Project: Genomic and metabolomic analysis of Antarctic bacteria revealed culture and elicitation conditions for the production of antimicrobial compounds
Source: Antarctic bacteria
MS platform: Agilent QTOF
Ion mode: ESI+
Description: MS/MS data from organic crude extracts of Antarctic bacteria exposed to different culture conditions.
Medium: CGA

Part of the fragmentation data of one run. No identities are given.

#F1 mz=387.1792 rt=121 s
strong (>30%): 105.059 77.030 79.045
medium (5-30%): 103.042 91.044 51.016 106.060 80.048
weak (<5%): 65.032

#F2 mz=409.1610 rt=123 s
strong (>30%): 92.002 219.038 143.055 104.989 295.094 185.053 168.068 67.046 211.073 93.061
medium (5-30%): 221.078 228.123 77.030 181.053 248.046

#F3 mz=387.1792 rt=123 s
strong (>30%): 105.057 79.045 77.029
medium (5-30%): 103.040 91.044 88.012 78.033 72.989 106.059
weak (<5%): 104.047

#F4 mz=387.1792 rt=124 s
strong (>30%): 105.087 77.051 79.067
medium (5-30%): 103.070 91.069 106.090 88.035 53.047
weak (<5%): 51.031

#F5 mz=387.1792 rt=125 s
strong (>30%): 105.089 77.052 79.067
medium (5-30%): 103.071 106.092 91.069
weak (<5%): 57.078

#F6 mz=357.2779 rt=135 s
strong (>30%): 55.032 67.026 91.017 79.021 105.026 81.036 77.005 93.031
medium (5-30%): 119.036 107.040 92.021 95.046 155.026 131.032 106.026 109.053 53.015 57.045 115.006 117.019 69.042 65.011

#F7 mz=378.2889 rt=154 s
strong (>30%): 167.101 184.131 168.108 93.072 55.063 107.079
medium (5-30%): 92.065 65.050 166.094 195.125 183.122 119.080 169.115 135.113 83.097 157.114 185.138 69.053 128.073 120.093
weak (<5%): 90.046 143.097

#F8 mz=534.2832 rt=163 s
strong (>30%): 105.057
medium (5-30%): 93.060 91.042 106.061 55.047 79.046 77.029 83.039 85.018 69.026 119.034 121.049

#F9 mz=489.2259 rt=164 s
strong (>30%): 105.069
medium (5-30%): 79.054 106.073 77.037 91.052 119.048 103.053

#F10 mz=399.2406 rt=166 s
strong (>30%): 167.070 161.068 168.076 91.053 92.052 65.038 117.057 193.085 106.064
medium (5-30%): 207.085 160.061 183.092 194.092 116.048 93.055 118.061 180.081 220.074 195.088 77.037 221.077 79.053

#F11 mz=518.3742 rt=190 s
strong (>30%): 57.069 249.066
medium (5-30%): 155.023 250.070 173.034 82.075 91.054
weak (<5%): 77.037 67.052 58.075 147.112
